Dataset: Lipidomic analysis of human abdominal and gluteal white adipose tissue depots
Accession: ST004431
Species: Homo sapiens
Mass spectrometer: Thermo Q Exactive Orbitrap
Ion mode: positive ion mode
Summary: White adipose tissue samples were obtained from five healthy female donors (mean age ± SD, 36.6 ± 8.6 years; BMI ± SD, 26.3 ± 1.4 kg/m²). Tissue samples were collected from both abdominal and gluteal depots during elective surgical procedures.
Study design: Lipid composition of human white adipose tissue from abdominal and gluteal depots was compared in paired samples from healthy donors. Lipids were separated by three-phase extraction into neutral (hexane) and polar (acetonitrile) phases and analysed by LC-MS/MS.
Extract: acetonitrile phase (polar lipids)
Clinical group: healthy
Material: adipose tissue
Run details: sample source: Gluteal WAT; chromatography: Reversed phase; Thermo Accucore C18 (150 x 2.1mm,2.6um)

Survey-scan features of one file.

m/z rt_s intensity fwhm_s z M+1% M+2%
886.7693 1926 1.6e5 204 - - -
377.3271 1926 1.2e5 970 - - -
1022.7452 1926 9.4e4 204 - - -
541.4518 1926 7.8e4 999 - - -
586.8716 1926 6.7e4 119 - - -
488.9568 1928 1.6e5 276 - - -
381.2257 1928 9.7e4 340 - - -
357.2043 1928 6.6e4 45 - - -
478.8450 1931 4.1e5 502 - - -
810.7523 1931 7.6e4 420 - - -
654.8587 1931 7.3e4 53 - - -
371.8853 1931 7.1e4 21 - - -
283.1526 1931 6.6e4 252 - - -
1090.7325 1931 6.1e4 37 - - -
255.1960 1931 5.7e4 42 - - -
326.3424 1931 5.1e4 24 - - -
558.8582 1934 3.8e5 255 - - -
777.8140 1934 1.6e5 260 - - -
536.8037 1934 1.2e5 393 - - -
888.7670 1934 1.2e5 215 - - -
439.8729 1934 1.1e5 772 - - -
981.7761 1934 9.8e4 173 - - -
592.5426 1934 9.8e4 609 - - -
507.8606 1934 9.7e4 815 - - -
956.7552 1934 8.7e4 175 - - -
313.1627 1934 6.3e4 32 - - -
760.9051 1934 6.1e4 43 - - -
726.8316 1934 6.0e4 24 - - -
593.5997 1934 5.9e4 19 - - -
675.4161 1934 5.8e4 106 - - -
300.1142 1934 5.5e4 37 - - -
354.8951 1936 4.1e5 302 - - -
251.0008 1936 2.6e5 617 - - -
750.7950 1936 2.4e5 263 - - -
818.7824 1936 1.8e5 234 - - -
420.9690 1936 1.2e5 273 - - -
565.8196 1936 6.1e4 82 - - -
774.2754 1936 5.8e4 29 - - -
698.5940 1936 5.4e4 29 - - -
447.2795 1939 2.9e5 863 - - -
284.9940 1939 1.7e5 302 - - -
281.1739 1939 1.2e5 1272 - - -
624.9318 1939 1.0e5 220 - - -
303.2900 1939 5.5e4 19 - - -
286.9078 1942 8.1e4 396 - - -
436.8595 1942 5.8e4 29 - - -
382.9089 1942 5.6e4 19 - - -
490.8705 1944 4.6e5 273 - - -
302.1451 1944 3.7e5 959 - - -
575.8485 1944 8.4e4 332 - - -
767.7852 1944 7.7e4 390 - - -
305.1730 1944 5.9e4 103 - - -
803.5447 1944 5.9e4 19 - - -
336.3115 1947 1.0e5 1296 - - -
251.1633 1947 9.0e4 721 - - -
692.9187 1947 8.2e4 157 - - -
643.8363 1947 7.5e4 295 - - -
299.1474 1947 7.4e4 350 - - -
660.2922 1947 7.0e4 242 - - -
481.2849 1947 7.0e4 32 - - -
356.3893 1947 6.4e4 90 - - -
413.2383 1947 5.5e4 88 - - -
328.2484 1947 5.4e4 16 - - -
349.0608 1950 2.4e5 670 - - -
391.1080 1950 1.8e5 649 - - -
845.8012 1950 1.3e5 199 - - -
257.1001 1950 9.2e4 817 - - -
350.9878 1952 2.1e5 486 - - -
311.9298 1952 1.8e5 1178 - - -
311.2568 1952 1.2e5 513 - - -
913.7879 1952 1.0e5 234 - - -
423.1999 1955 5.7e5 281 1 23 -
583.8804 1955 5.7e5 101 - - -
259.1330 1955 5.3e5 40 - - -
651.8678 1955 4.9e5 32 - - -
379.9173 1955 4.9e5 249 - - -
365.1060 1955 4.7e5 13 - - -
299.1108 1955 4.7e5 276 - - -
964.7860 1955 4.4e5 19 - - -
719.8552 1955 4.3e5 19 - - -
855.8295 1955 3.8e5 13 - - -
787.8420 1955 3.7e5 16 - - -
332.3318 1955 3.5e5 361 1 24 -
343.2959 1955 3.2e5 363 1 21 -
731.8443 1955 3.2e5 11 - - -
799.8317 1955 3.1e5 13 - - -
1032.7728 1955 3.0e5 16 - - -
923.8162 1955 2.6e5 13 - - -
1100.7602 1955 2.4e5 11 - - -
417.3463 1955 2.1e5 324 - - -
340.3581 1955 2.1e5 417 - - -
663.8563 1955 1.8e5 11 - - -
342.3738 1955 1.7e5 342 - - -
294.2409 1955 1.7e5 19 - - -
258.1365 1955 1.6e5 35 - - -
479.2628 1955 1.5e5 130 - - -
651.3362 1955 1.4e5 146 - - -
966.7839 1955 1.3e5 21 - - -
1034.7720 1955 1.2e5 24 - - -
623.3052 1955 1.1e5 236 - - -
303.1584 1955 8.0e4 577 - - -
291.1946 1955 6.9e4 117 - - -
1144.7840 1958 5.6e5 8 - - -
528.9131 1958 4.7e5 13 - - -
474.9410 1958 4.4e5 13 - - -
365.2779 1958 4.1e5 13 - - -
805.3469 1958 4.1e5 8 - - -
664.8879 1958 3.9e5 13 - - -
771.3539 1958 3.9e5 8 - - -
833.8251 1958 3.9e5 11 - - -
901.8120 1958 3.7e5 11 - - -
596.9004 1958 3.7e5 13 - - -
765.8377 1958 3.6e5 13 - - -
839.3413 1958 3.6e5 8 - - -
907.3284 1958 3.5e5 8 - - -
941.3229 1958 3.4e5 8 - - -
737.3597 1958 3.4e5 8 - - -
542.9286 1958 3.1e5 13 - - -
732.8753 1958 3.1e5 13 - - -
610.9160 1958 2.9e5 13 - - -
800.8627 1958 2.8e5 13 - - -
406.9533 1958 2.8e5 13 - - -
1077.2975 1958 2.7e5 8 - - -
392.9375 1958 2.6e5 16 - - -
867.8189 1958 2.5e5 11 - - -
744.8463 1958 2.4e5 11 - - -
259.1522 1958 2.3e5 35 - - -
678.9031 1958 2.2e5 13 - - -
697.8505 1958 2.2e5 11 - - -
935.8067 1958 2.1e5 11 - - -
304.1549 1958 2.1e5 27 - - -
746.8908 1958 2.0e5 11 - - -
868.8532 1958 2.0e5 11 - - -
991.8043 1958 2.0e5 13 - - -
814.8771 1958 2.0e5 11 - - -
949.3137 1958 2.0e5 8 - - -
969.7993 1958 1.9e5 8 - - -
779.3458 1958 1.9e5 11 - - -
887.8390 1958 1.7e5 8 - - -
936.8424 1958 1.7e5 8 - - -
261.1108 1958 1.7e5 157 - - -
1168.7489 1958 1.6e5 13 - - -
882.8659 1958 1.4e5 11 - - -
1127.7765 1958 1.4e5 8 - - -
600.8869 1958 1.4e5 26 - - -
819.8512 1958 1.3e5 8 - - -
271.1886 1958 1.3e5 16 - - -
457.2774 1958 1.3e5 19 - - -
261.1314 1958 1.2e5 16 - - -
315.1785 1958 1.1e5 27 - - -
289.1781 1958 9.5e4 226 - - -
331.2098 1958 8.6e4 21 - - -
305.1584 1958 8.5e4 19 - - -
301.1627 1958 8.2e4 19 - - -
362.2265 1958 7.2e4 64 - - -
317.1943 1958 6.6e4 21 - - -
718.8389 1960 5.0e5 11 - - -
786.8261 1960 4.5e5 11 - - -
351.1000 1960 3.6e5 103 1 26 -
854.8136 1960 3.6e5 11 - - -
990.7888 1960 3.2e5 8 - - -
922.8009 1960 3.0e5 8 - - -
255.9786 1960 2.6e5 11 - - -
812.8333 1960 2.6e5 11 2 79 -
880.8214 1960 2.2e5 19 2 92 -
875.8114 1960 2.2e5 11 - - -
310.9133 1960 2.1e5 11 - - -
257.1366 1960 2.0e5 21 - - -
1058.7762 1960 1.8e5 8 1 92 -
317.1156 1960 1.7e5 37 - - -
841.8166 1960 1.6e5 13 - - -
257.1475 1960 1.5e5 13 - - -
739.8363 1960 1.4e5 11 - - -
943.7990 1960 1.4e5 11 - - -
255.2199 1960 1.3e5 13 - - -
527.9290 1960 1.3e5 8 - - -
459.9413 1960 1.2e5 8 - - -
785.8565 1960 1.2e5 11 - - -
640.8343 1963 5.8e5 16 - - -
272.9451 1963 5.1e5 24 - - -
776.8089 1963 4.8e5 13 - - -
708.8218 1963 4.8e5 16 - - -
844.7961 1963 3.7e5 13 - - -
408.9205 1963 3.4e5 21 - - -
912.7833 1963 3.1e5 13 - - -
340.9324 1963 2.6e5 27 - - -
399.1790 1963 2.6e5 16 - - -
476.9082 1963 2.2e5 24 - - -
773.8289 1963 2.0e5 11 - - -
807.8235 1963 1.7e5 19 - - -
909.8032 1963 1.5e5 11 - - -
1116.7452 1963 1.2e5 13 - - -
705.8428 1963 1.0e5 11 - - -
520.8335 1963 1.0e5 19 - - -
316.8700 1963 9.8e4 21 - - -
588.8207 1963 9.4e4 16 - - -
977.7929 1963 8.1e4 11 - - -
467.2056 1963 6.4e4 13 - - -
544.8957 1965 2.2e5 19 - - -
680.8704 1965 1.7e5 16 - - -
748.8576 1965 1.3e5 13 - - -
816.8453 1965 1.2e5 13 - - -
884.8339 1965 9.2e4 13 - - -
314.0982 1965 8.6e4 13 - - -
612.8828 1968 1.9e5 21 - - -
292.1721 1968 1.0e5 19 - - -
782.7673 1968 7.6e4 16 - - -
760.5871 1968 7.1e4 13 - - -
656.8078 1968 5.8e4 16 - - -
252.1239 1968 5.5e4 27 - - -
786.6026 1968 5.2e4 11 - - -
918.7410 1968 5.1e4 13 - - -
758.5716 1968 4.8e4 49 - - -
410.9170 1968 4.1e4 19 - - -
510.8160 1971 1.6e5 19 - - -
550.8528 1971 1.4e5 19 - - -
578.8036 1971 1.4e5 16 - - -
254.1395 1971 1.1e5 49 - - -
618.8403 1971 1.0e5 16 - - -
714.7791 1971 9.5e4 13 - - -
646.7902 1971 9.5e4 16 - - -
252.1603 1971 8.5e4 35 - - -
686.8273 1971 8.5e4 13 - - -
754.8136 1971 6.9e4 16 - - -
822.8004 1971 6.5e4 13 - - -
850.7534 1971 6.3e4 11 - - -
764.8346 1971 5.5e4 16 - - -
255.0638 1971 4.1e4 27 - - -
611.9902 1971 3.5e4 22 - - -
385.8740 1971 3.1e4 16 - - -
521.8500 1971 2.6e4 11 - - -
442.8282 1973 2.0e5 16 - - -
374.8403 1973 1.9e5 22 - - -
482.8653 1973 1.3e5 19 - - -
628.8605 1973 8.5e4 19 - - -
838.7797 1973 4.5e4 11 - - -
624.7964 1973 4.5e4 14 - - -
699.8417 1973 3.7e4 27 - - -
629.4016 1973 3.6e4 30 - - -
726.2583 1973 3.4e4 77 - - -
682.4326 1973 3.4e4 38 - - -
708.6476 1973 3.4e4 55 - - -
584.7606 1973 3.4e4 11 - - -
655.8166 1973 3.3e4 44 - - -
620.5950 1973 3.2e4 19 - - -
308.8485 1973 2.9e4 19 - - -
691.2382 1973 2.9e4 57 - - -
673.2261 1973 2.6e4 11 - - -
691.4377 1973 2.5e4 27 - - -
306.8526 1976 3.1e5 24 - - -
284.8707 1976 2.4e5 27 - - -
346.8895 1976 1.7e5 27 1 15 18
278.9017 1976 1.6e5 30 1 15 16
414.8775 1976 1.6e5 22 - - -
492.8858 1976 1.5e5 22 - - -
566.8301 1976 1.2e5 22 - - -
560.8730 1976 1.1e5 27 - - -
426.8026 1976 8.6e4 19 - - -
634.8177 1976 8.5e4 19 - - -
420.8344 1976 8.3e4 19 - - -
488.8220 1976 6.3e4 16 - - -
538.8792 1976 6.1e4 30 - - -
448.7847 1976 5.8e4 16 - - -
556.8095 1976 5.6e4 16 - - -
770.7931 1976 5.3e4 14 - - -
516.7727 1976 5.0e4 16 - - -
664.8233 1976 4.6e4 30 - - -
601.0509 1976 4.3e4 49 - - -
593.5457 1976 4.1e4 44 - - -
593.7132 1976 4.1e4 63 - - -
615.5590 1976 3.9e4 52 3 77 -
708.7621 1976 3.9e4 14 - - -
674.8545 1976 3.7e4 19 - - -
608.2211 1976 3.6e4 63 3 70 -
637.7389 1976 3.6e4 41 - - -
717.4530 1976 3.5e4 33 - - -
644.9096 1976 3.5e4 68 3 71 -
682.2321 1976 3.4e4 44 - - -
656.0164 1976 3.2e4 35 - - -
522.9013 1976 3.1e4 14 - - -
454.9133 1976 3.1e4 16 - - -
664.4208 1976 3.0e4 25 - - -
528.8576 1976 3.0e4 19 - - -
460.8700 1976 3.0e4 16 - - -
386.9262 1976 3.0e4 22 - - -
596.8449 1976 2.9e4 14 - - -
458.8023 1976 2.9e4 11 - - -
290.8675 1976 2.8e4 19 - - -
416.8742 1976 2.7e4 11 - - -
319.2252 1976 2.6e4 35 - - -
391.8305 1976 2.5e4 14 - - -
508.8604 1976 2.1e4 16 - - -
498.8425 1979 1.4e5 24 - - -
352.8460 1979 1.1e5 25 - - -
404.8206 1979 9.9e4 22 - - -
504.7992 1979 9.1e4 27 - - -
572.7866 1979 6.4e4 19 - - -
612.8233 1979 5.2e4 27 - - -
270.9719 1979 4.7e4 41 - - -
640.7741 1979 4.6e4 19 - - -
606.8669 1979 4.5e4 22 - - -
322.8266 1979 4.4e4 19 - - -
622.8967 1979 4.2e4 52 - - -
638.2059 1979 4.1e4 27 - - -
680.8109 1979 4.0e4 19 - - -
630.4016 1979 3.9e4 57 - - -
647.0111 1979 3.5e4 25 - - -
615.3918 1979 3.3e4 35 2 91 -
578.7432 1979 3.3e4 22 - - -
494.7778 1979 3.1e4 11 - - -
748.7982 1979 3.1e4 14 - - -
571.7001 1979 3.1e4 25 - - -
318.9390 1979 3.0e4 22 - - -
726.4588 1979 2.9e4 60 - - -
637.9065 1979 2.6e4 68 2 126 -
354.8426 1979 2.3e4 14 - - -
735.0635 1979 2.2e4 35 - - -
656.2175 1979 2.0e4 19 - - -
476.8487 1982 8.7e4 33 - - -
382.8383 1982 8.6e4 30 - - -
578.8709 1982 3.9e4 33 - - -
696.7885 1982 3.5e4 30 - - -
618.7797 1982 3.5e4 22 - - -
579.0375 1982 3.2e4 44 - - -
686.7668 1982 3.1e4 16 - - -
446.8287 1982 3.1e4 44 - - -
488.7736 1982 2.7e4 19 - - -
659.5854 1982 2.7e4 60 - - -
524.7725 1982 2.5e4 19 - - -
514.8164 1982 2.5e4 19 - - -
754.7548 1982 2.4e4 14 - - -
764.7756 1982 2.4e4 14 - - -
322.9344 1982 2.3e4 28 - - -
708.8482 1982 2.3e4 41 - - -
584.6985 1982 2.0e4 11 - - -
436.8113 1984 1.2e5 33 - - -
470.8919 1984 8.5e4 38 - - -
544.8363 1984 6.9e4 27 - - -
330.8638 1984 5.7e4 30 - - -
510.7556 1984 4.2e4 22 - - -
630.2341 1984 3.8e4 57 3 74 -
691.0372 1984 3.0e4 65 - - -
562.7169 1984 2.8e4 22 - - -
744.0695 1984 2.8e4 25 - - -
600.7157 1984 2.6e4 33 - - -
392.8831 1984 2.5e4 19 - - -
442.7659 1984 2.2e4 19 - - -
702.7443 1984 2.2e4 19 - - -
742.7807 1984 2.2e4 19 - - -
640.7150 1984 1.9e4 14 - - -
496.7709 1984 1.7e4 16 - - -
278.8626 1984 1.5e4 19 - - -
402.9037 1987 1.1e5 66 1 16 -
408.8609 1987 7.9e4 33 - - -
482.8049 1987 5.2e4 30 - - -
634.7578 1987 3.7e4 52 - - -
668.8370 1987 2.3e4 19 - - -
590.8277 1987 2.2e4 19 - - -
452.7854 1987 2.1e4 11 - - -
420.7847 1990 6.5e4 47 - - -
566.7701 1990 4.8e4 60 - - -
615.7260 1990 4.7e4 63 - - -
623.0639 1990 3.8e4 22 - - -
414.8176 1990 3.4e4 41 - - -
586.3762 1990 3.2e4 44 - - -
674.7905 1990 3.0e4 103 - - -
696.4400 1990 2.9e4 66 - - -
540.7352 1990 2.6e4 22 - - -
761.6794 1990 2.6e4 16 - - -
384.7972 1990 2.6e4 47 - - -
518.7524 1990 2.5e4 27 - - -
522.8398 1990 2.5e4 38 - - -
743.8700 1990 2.4e4 25 - - -
516.8844 1990 1.8e4 25 - - -
748.7370 1990 1.6e4 22 - - -
498.7823 1992 5.4e4 74 - - -
398.8029 1992 5.0e4 63 - - -
700.0432 1992 3.8e4 44 - - -
735.2641 1992 3.2e4 49 - - -
417.8480 1992 2.8e4 49 - - -
420.9016 1992 2.5e4 36 - - -
680.7478 1992 2.4e4 49 - - -
458.8611 1992 2.4e4 49 - - -
340.8733 1992 2.4e4 36 - - -
572.7260 1992 2.3e4 19 - - -
300.8355 1992 2.3e4 47 - - -
696.7278 1992 2.3e4 52 - - -
342.2285 1992 1.7e4 16 - - -
307.9548 1995 5.0e4 80 - - -
400.9300 1995 3.9e4 41 - - -
313.9114 1995 3.9e4 60 - - -
266.9282 1995 3.4e4 82 - - -
358.8830 1995 3.1e4 55 - - -
600.8507 1995 3.1e4 63 - - -
612.7599 1995 2.9e4 66 - - -
373.9693 1995 2.5e4 38 - - -
360.8935 1995 2.4e4 38 - - -
736.7629 1995 1.9e4 41 - - -
334.9158 1998 1.3e5 68 1 15 13
300.0251 1998 5.1e4 49 - - -
